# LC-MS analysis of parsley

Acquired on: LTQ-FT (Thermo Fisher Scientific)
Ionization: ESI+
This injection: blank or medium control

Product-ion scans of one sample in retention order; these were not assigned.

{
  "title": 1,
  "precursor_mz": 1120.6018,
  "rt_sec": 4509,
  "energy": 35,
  "ms2": {"612.4077": 2409,"665.5828": 1413,"867.7195": 2549,"910.5941": 2856,"987.3318": 3291,"1064.1102": 2353,"1065.1432": 2197,"1069.3948": 1897,"1076.8994": 1059,"1080.7617": 3564,"1100.6112": 7065,"1102.3772": 4585,"1113.5381": 9999}
}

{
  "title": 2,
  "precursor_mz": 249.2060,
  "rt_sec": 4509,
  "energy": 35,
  "ms2": {"94.9884": 942,"100.9684": 503,"114.9483": 2607,"116.9323": 1808,"123.1103": 732,"133.0928": 588,"135.0625": 323,"149.0577": 488,"171.8976": 628,"172.9266": 9999,"174.9319": 843,"189.0363": 467,"191.0755": 1147,"193.1082": 698,"203.2347": 501,"207.1655": 761,"208.0270": 2202,"213.2096": 378,"225.8793": 525,"231.1562": 3488,"240.0372": 326}
}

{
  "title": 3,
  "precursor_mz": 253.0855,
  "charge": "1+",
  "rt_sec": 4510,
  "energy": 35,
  "ms2": {"103.0199": 446,"129.0170": 1269,"151.0554": 9999,"152.0206": 515,"217.2271": 394,"225.1333": 743,"235.2460": 993,"238.0807": 1653,"239.1613": 443}
}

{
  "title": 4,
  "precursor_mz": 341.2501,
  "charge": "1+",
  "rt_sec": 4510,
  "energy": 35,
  "ms2": {"121.0540": 330,"135.0746": 331,"148.9984": 323,"305.3419": 397,"323.2840": 9999}
}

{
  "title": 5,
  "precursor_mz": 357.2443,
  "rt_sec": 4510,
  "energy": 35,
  "ms2": {"245.2934": 685,"263.2867": 516,"321.2951": 610,"339.3235": 9999,"340.3692": 588}
}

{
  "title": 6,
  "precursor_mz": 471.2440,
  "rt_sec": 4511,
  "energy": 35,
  "ms2": {"176.9047": 760,"217.8916": 5888,"275.8737": 316,"315.3329": 375,"328.6731": 528,"411.3829": 432,"415.0575": 326,"425.3566": 922,"430.0942": 9999,"445.8560": 371,"447.4394": 2348,"448.0966": 611,"453.0392": 2629,"453.7652": 730,"462.2409": 532}
}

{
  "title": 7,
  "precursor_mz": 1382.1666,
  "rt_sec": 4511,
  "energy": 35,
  "ms2": {"777.5781": 8681,"938.9795": 1804,"1003.0748": 1938,"1072.0547": 9999,"1089.1818": 4028,"1146.3506": 2290,"1283.0010": 4746,"1336.0801": 2893,"1344.2546": 3618,"1377.9651": 3369}
}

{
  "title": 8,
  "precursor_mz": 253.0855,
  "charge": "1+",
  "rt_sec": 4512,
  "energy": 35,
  "ms2": {"103.1129": 478,"107.0458": 405,"129.0867": 1194,"151.0306": 9999,"152.0436": 564,"167.0429": 591,"169.0777": 508,"179.0633": 427,"209.1145": 360,"211.1260": 885,"225.1139": 1551,"235.2719": 1183,"238.1176": 1324}
}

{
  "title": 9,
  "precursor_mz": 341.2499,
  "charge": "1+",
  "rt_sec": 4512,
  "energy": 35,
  "ms2": {"121.0264": 397,"135.1432": 393,"247.3059": 629,"323.2692": 9999}
}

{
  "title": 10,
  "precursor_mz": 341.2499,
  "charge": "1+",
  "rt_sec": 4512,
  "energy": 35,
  "ms2": {"314.3824": 738,"325.2969": 9999}
}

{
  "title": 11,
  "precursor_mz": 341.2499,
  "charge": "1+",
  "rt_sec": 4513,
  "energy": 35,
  "ms2": {"121.0633": 594,"134.9930": 482,"149.0475": 316,"161.1076": 333,"231.2077": 301,"248.3059": 368,"313.7506": 448,"323.2849": 8256,"324.3087": 9999}
}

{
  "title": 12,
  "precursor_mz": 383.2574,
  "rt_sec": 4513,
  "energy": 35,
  "ms2": {"323.3972": 354,"325.3988": 356,"347.2732": 376,"351.0350": 390,"354.4251": 723,"355.4050": 556,"364.2650": 1138,"365.4168": 9999}
}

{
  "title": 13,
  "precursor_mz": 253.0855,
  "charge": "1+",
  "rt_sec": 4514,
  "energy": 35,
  "ms2": {"102.9867": 373,"128.9726": 948,"151.0811": 9999,"152.0269": 487,"167.1418": 389,"179.1030": 355,"197.1267": 1411,"225.0925": 831,"235.2143": 923,"238.0733": 1395,"239.2701": 309}
}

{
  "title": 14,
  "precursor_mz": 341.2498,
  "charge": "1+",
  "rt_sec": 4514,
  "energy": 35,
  "ms2": {"121.0045": 376,"135.1793": 343,"323.2653": 9999}
}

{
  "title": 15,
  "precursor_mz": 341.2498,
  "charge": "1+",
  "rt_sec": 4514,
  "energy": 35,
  "ms2": {"307.3439": 508,"314.3499": 853,"325.2963": 9999}
}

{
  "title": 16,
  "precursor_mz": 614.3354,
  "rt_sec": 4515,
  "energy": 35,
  "ms2": {"310.2061": 1548,"327.0239": 1123,"330.2705": 1186,"337.1414": 2390,"349.2814": 1394,"365.0244": 2634,"383.2724": 1142,"415.8400": 2339,"418.8491": 1406,"465.3596": 2531,"508.5202": 2357,"521.3111": 1135,"526.2463": 3010,"531.8887": 1172,"541.5053": 1472,"553.3355": 2320,"554.5102": 1351,"555.2836": 1361,"560.5756": 1583,"567.9453": 3391,"578.1624": 5683,"578.9102": 1783,"587.5191": 1117,"591.7393": 1689,"595.5366": 9999,"596.5547": 9521,"597.3430": 3498,"605.0892": 1756}
}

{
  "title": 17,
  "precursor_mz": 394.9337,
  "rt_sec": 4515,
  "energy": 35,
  "ms2": {"283.2664": 465,"301.2349": 389,"335.2417": 685,"341.2961": 531,"348.3211": 555,"352.4178": 413,"366.2575": 350,"367.1697": 432,"376.8568": 7089,"377.4633": 9999,"385.4006": 582}
}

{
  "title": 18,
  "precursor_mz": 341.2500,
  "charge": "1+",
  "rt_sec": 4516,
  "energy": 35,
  "ms2": {"325.3107": 9999}
}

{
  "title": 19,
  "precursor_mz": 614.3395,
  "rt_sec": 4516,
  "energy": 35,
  "ms2": {"287.1362": 446,"327.3956": 492,"331.2145": 704,"350.9437": 592,"365.2928": 516,"372.1710": 833,"387.6514": 574,"398.1904": 723,"424.2823": 693,"439.4535": 978,"465.0656": 642,"485.3529": 800,"509.5172": 1715,"528.2625": 639,"536.4328": 597,"538.3132": 1000,"541.5078": 441,"554.5363": 1161,"567.5434": 1295,"569.5266": 882,"575.7598": 988,"576.9459": 1400,"577.9396": 936,"579.2241": 1104,"581.6996": 658,"585.3503": 616,"595.9725": 9999,"597.1440": 2158}
}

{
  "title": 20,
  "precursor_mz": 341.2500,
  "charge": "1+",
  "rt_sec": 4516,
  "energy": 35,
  "ms2": {"121.1036": 347,"135.1733": 495,"147.0455": 423,"149.1170": 376,"160.9996": 470,"247.2421": 567,"323.2930": 9174,"324.3207": 9999}
}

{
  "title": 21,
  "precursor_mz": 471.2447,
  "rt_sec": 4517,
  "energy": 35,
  "ms2": {"176.9787": 909,"218.0163": 6562,"285.7365": 540,"384.1496": 625,"412.1929": 444,"415.2549": 310,"430.1034": 9999,"435.2056": 707,"443.3075": 367,"446.4373": 662,"447.6979": 2907,"452.5499": 984,"453.4036": 1235}
}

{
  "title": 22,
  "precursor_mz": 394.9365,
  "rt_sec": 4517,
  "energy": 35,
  "ms2": {"255.1608": 341,"348.4086": 445,"352.9965": 453,"376.4265": 1780,"377.3726": 9999}
}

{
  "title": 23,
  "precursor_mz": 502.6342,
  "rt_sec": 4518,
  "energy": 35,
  "ms2": {"201.2072": 1250,"284.2245": 696,"296.2271": 1507,"353.3141": 1765,"357.1617": 1011,"363.2989": 1916,"367.6762": 1723,"390.9301": 754,"396.3375": 939,"404.0814": 1567,"405.9048": 1487,"412.2740": 901,"414.9872": 1522,"421.0639": 969,"428.1005": 1321,"431.0595": 1783,"438.6954": 752,"446.2475": 1887,"449.4243": 758,"457.3520": 882,"461.2695": 901,"466.7690": 2810,"475.3350": 3278,"483.9929": 6083,"484.8175": 9999,"491.8130": 1382,"494.0804": 4152,"494.7511": 1982}
}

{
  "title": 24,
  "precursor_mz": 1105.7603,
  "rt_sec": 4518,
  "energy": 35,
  "ms2": {"469.1791": 1637,"506.5959": 4110,"551.3524": 1753,"621.6515": 4598,"622.8662": 5153,"679.7972": 2155,"737.7852": 2836,"763.6530": 2633,"796.8924": 9602,"934.8945": 6941,"962.8556": 5412,"971.7260": 8329,"972.4286": 6993,"989.7388": 1481,"1059.5894": 9999,"1084.5499": 1753,"1098.6646": 2431}
}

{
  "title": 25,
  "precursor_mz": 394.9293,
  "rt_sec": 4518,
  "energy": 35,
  "ms2": {"301.2740": 347,"335.2640": 327,"349.4031": 377,"376.3490": 1926,"377.2851": 9999}
}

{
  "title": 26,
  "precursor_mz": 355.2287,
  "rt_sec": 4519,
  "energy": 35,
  "ms2": {"267.1120": 362,"313.2736": 683,"313.9333": 1784,"326.4057": 5317,"331.8346": 507,"337.3119": 9999,"346.3312": 407}
}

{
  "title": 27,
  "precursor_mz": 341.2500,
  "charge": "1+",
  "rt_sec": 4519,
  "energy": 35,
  "ms2": {"109.0977": 325,"121.0958": 368,"135.0952": 477,"247.2536": 458,"248.2795": 322,"314.3926": 2052,"323.2946": 8276,"324.3105": 9999}
}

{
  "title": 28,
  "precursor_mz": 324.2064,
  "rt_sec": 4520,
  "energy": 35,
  "ms2": {"212.0566": 316,"268.1914": 9999}
}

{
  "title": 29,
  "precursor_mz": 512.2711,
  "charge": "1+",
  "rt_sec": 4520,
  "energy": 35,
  "ms2": {"195.1079": 881,"229.1926": 713,"307.1959": 773,"327.2485": 1767,"330.0873": 1888,"340.4186": 964,"367.3461": 993,"384.2250": 1003,"391.2610": 2281,"395.6509": 809,"398.3380": 947,"405.1979": 737,"424.0092": 986,"426.4346": 991,"446.0696": 1133,"453.4565": 651,"459.2089": 1493,"461.6907": 1599,"463.8528": 2483,"465.2508": 2027,"466.2476": 1313,"466.8970": 1070,"470.5105": 1567,"476.5478": 2768,"477.2021": 1313,"493.5934": 2822,"494.4813": 9999,"503.1026": 2802}
}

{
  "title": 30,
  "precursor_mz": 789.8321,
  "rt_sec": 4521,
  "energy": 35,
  "ms2": {"309.2328": 2602,"319.0202": 1078,"367.7094": 1173,"376.4578": 1689,"421.4358": 1041,"429.1122": 1180,"459.4420": 1348,"480.0545": 1655,"519.1306": 2484,"595.9337": 1651,"611.5698": 1368,"657.2473": 2136,"659.5355": 1071,"673.2192": 1090,"685.3215": 1109,"705.6831": 1070,"729.7463": 1105,"743.4734": 2335,"744.1199": 1143,"747.1551": 1477,"751.2377": 2968,"753.4633": 3864,"754.3707": 3376,"762.9669": 1138,"769.9373": 1706,"771.4794": 6913,"772.5513": 9999,"778.4279": 2097}
}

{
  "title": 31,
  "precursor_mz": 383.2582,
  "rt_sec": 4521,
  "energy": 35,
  "ms2": {"341.2785": 361,"341.9129": 611,"354.6668": 686,"364.2121": 366,"365.3007": 9999}
}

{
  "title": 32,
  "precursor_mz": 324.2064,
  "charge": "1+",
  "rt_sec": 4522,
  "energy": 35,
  "ms2": {"268.1626": 9999}
}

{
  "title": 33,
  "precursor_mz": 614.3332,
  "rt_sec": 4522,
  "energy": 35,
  "ms2": {"307.7053": 1457,"395.3144": 857,"398.2361": 1406,"427.2119": 861,"442.5311": 1902,"443.9858": 1135,"467.0911": 1233,"500.4159": 848,"512.4971": 1492,"525.3698": 891,"526.4647": 1192,"528.2310": 1306,"540.3166": 1132,"543.4990": 1780,"551.4680": 875,"552.4717": 1451,"553.4290": 1350,"554.7606": 1759,"567.6772": 1496,"568.5297": 1089,"573.3571": 873,"578.6107": 4414,"585.8932": 1072,"587.5129": 1648,"595.4739": 9999,"596.5043": 4816,"597.4359": 2181,"605.1400": 1719}
}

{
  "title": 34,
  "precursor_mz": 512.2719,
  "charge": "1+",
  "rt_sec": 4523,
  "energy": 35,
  "ms2": {"205.1847": 713,"331.8147": 681,"350.9453": 652,"358.4081": 552,"371.2492": 1028,"386.2767": 818,"391.2285": 777,"404.2135": 615,"420.2988": 1134,"422.1871": 882,"423.0394": 1361,"437.4311": 1448,"449.3253": 1341,"450.5200": 931,"452.5432": 603,"466.4329": 599,"467.8585": 1098,"468.9085": 651,"470.5020": 1929,"471.1327": 1135,"476.1800": 768,"477.1500": 1230,"493.7277": 5629,"494.3587": 9999,"495.3569": 2197,"496.2641": 648,"497.1617": 660,"502.7776": 684}
}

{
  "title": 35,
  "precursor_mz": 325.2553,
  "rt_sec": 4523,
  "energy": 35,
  "ms2": {"95.0332": 474,"109.0524": 310,"134.9258": 319,"151.0787": 301,"155.1212": 391,"165.1536": 362,"168.9561": 540,"171.0584": 393,"183.1222": 431,"185.0030": 546,"197.1649": 376,"213.0680": 420,"225.1862": 363,"247.2578": 1749,"268.2018": 3859,"269.2510": 9999,"279.2548": 412,"307.2471": 5810}
}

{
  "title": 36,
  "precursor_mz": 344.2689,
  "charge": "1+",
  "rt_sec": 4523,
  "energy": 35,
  "ms2": {"308.3545": 392,"325.3105": 7870,"326.2894": 9999}
}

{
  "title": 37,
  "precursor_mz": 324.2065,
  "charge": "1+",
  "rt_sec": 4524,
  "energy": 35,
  "ms2": {"268.1911": 9999}
}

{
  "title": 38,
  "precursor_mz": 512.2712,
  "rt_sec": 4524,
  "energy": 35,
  "ms2": {"197.1538": 742,"242.7225": 1399,"266.2701": 853,"316.2307": 1018,"326.2709": 655,"346.3417": 900,"364.8206": 607,"371.4203": 633,"400.2913": 2418,"405.8626": 1117,"415.3756": 1433,"436.3537": 2639,"437.3423": 913,"463.2171": 826,"466.1913": 1066,"467.2627": 779,"476.5096": 4511,"477.2172": 799,"484.3626": 1516,"485.2495": 1457,"489.7745": 1931,"491.4500": 827,"493.5606": 4824,"494.6718": 9999,"495.4597": 2800,"497.7755": 1584,"500.7597": 2279,"503.7538": 835}
}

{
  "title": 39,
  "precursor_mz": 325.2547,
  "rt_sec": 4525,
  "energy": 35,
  "ms2": {"95.0987": 409,"109.1090": 351,"155.0542": 396,"156.9897": 508,"169.0238": 380,"171.1338": 529,"185.1460": 334,"247.2909": 1510,"268.1652": 4609,"269.1727": 9999,"279.2580": 309,"289.1159": 360,"307.2146": 4470}
}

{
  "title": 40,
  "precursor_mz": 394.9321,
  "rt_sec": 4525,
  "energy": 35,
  "ms2": {"268.1499": 350,"301.0367": 747,"310.9352": 353,"345.2863": 419,"348.2900": 1111,"349.2795": 713,"353.7309": 420,"376.3537": 1959,"377.2962": 9999}
}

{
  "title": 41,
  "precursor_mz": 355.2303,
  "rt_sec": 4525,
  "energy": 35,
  "ms2": {"225.2706": 328,"267.0345": 651,"313.6966": 1848,"319.2361": 330,"326.3814": 5722,"327.3690": 1648,"331.2265": 370,"337.3936": 9999}
}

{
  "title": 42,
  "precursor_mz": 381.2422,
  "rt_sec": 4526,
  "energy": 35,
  "ms2": {"335.3662": 319,"363.3074": 9999,"371.8628": 308}
}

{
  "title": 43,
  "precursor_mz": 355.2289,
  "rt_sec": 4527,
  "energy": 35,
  "ms2": {"267.1464": 582,"313.7787": 2175,"331.1353": 479,"332.0136": 328,"337.2973": 9999}
}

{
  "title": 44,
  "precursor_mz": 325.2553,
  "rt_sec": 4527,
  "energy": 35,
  "ms2": {"109.0713": 472,"143.1142": 307,"169.0844": 647,"171.0509": 528,"183.1503": 381,"211.2498": 378,"247.2988": 1677,"268.1740": 3227,"269.1886": 9999,"289.1984": 351,"307.3168": 4782}
}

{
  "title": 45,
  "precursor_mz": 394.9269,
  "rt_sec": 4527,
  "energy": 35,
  "ms2": {"301.1875": 313,"341.2455": 365,"376.3466": 1273,"377.3115": 9999}
}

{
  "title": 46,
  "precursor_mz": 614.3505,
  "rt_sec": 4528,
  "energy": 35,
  "ms2": {"265.1845": 776,"285.1219": 662,"309.1437": 1528,"333.3802": 1226,"337.3333": 977,"340.2068": 731,"341.3188": 792,"362.3740": 1090,"398.3428": 1081,"400.2875": 953,"413.4656": 744,"425.3553": 881,"495.5292": 1171,"505.7802": 1521,"506.9838": 1024,"509.7983": 812,"524.1808": 901,"543.1320": 1268,"552.3342": 688,"567.3063": 2401,"568.7305": 817,"573.1823": 939,"591.2383": 1440,"595.6534": 7021,"596.5667": 9999,"597.3799": 3413,"599.2992": 2088,"605.1871": 1695}
}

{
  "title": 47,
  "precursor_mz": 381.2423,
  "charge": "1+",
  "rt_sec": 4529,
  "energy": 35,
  "ms2": {"362.7527": 1339,"363.4189": 9999}
}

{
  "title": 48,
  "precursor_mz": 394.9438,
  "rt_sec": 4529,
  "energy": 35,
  "ms2": {"255.1698": 456,"336.8022": 418,"348.3203": 370,"349.7359": 374,"376.2812": 1315,"377.3987": 9999}
}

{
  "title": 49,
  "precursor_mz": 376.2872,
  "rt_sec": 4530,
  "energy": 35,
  "ms2": {"133.0038": 751,"193.0052": 550,"221.0633": 638,"222.1569": 830,"233.2852": 539,"263.1664": 465,"272.2714": 406,"279.8787": 430,"313.2350": 1216,"318.1584": 599,"321.3402": 835,"325.2855": 419,"327.3901": 1579,"330.2252": 1036,"335.1537": 1948,"340.2893": 1278,"341.4104": 2942,"345.3879": 406,"346.3690": 754,"352.7306": 1350,"358.1391": 9999,"359.2045": 8373,"360.0008": 1222,"363.7255": 687,"364.8955": 485,"366.7762": 1240,"368.7266": 1208,"373.0801": 744}
}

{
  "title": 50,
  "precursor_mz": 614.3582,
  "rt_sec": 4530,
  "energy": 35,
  "ms2": {"205.2491": 751,"283.2835": 1205,"287.0427": 1063,"316.0712": 803,"358.0775": 867,"391.2859": 884,"437.2315": 881,"448.1615": 1565,"464.4178": 814,"493.9016": 1435,"500.1366": 799,"509.7717": 1454,"521.3851": 913,"538.7227": 1145,"543.7693": 2622,"553.2626": 1655,"555.7585": 1205,"567.7115": 1367,"568.7440": 1621,"569.6465": 1208,"573.1758": 1881,"591.4529": 1256,"595.2883": 8300,"596.3303": 9999,"597.2871": 4245,"604.6913": 2049,"606.2546": 749,"612.4642": 881}
}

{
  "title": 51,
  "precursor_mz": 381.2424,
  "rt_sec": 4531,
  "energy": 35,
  "ms2": {"335.3462": 347,"362.1930": 778,"363.3511": 9999}
}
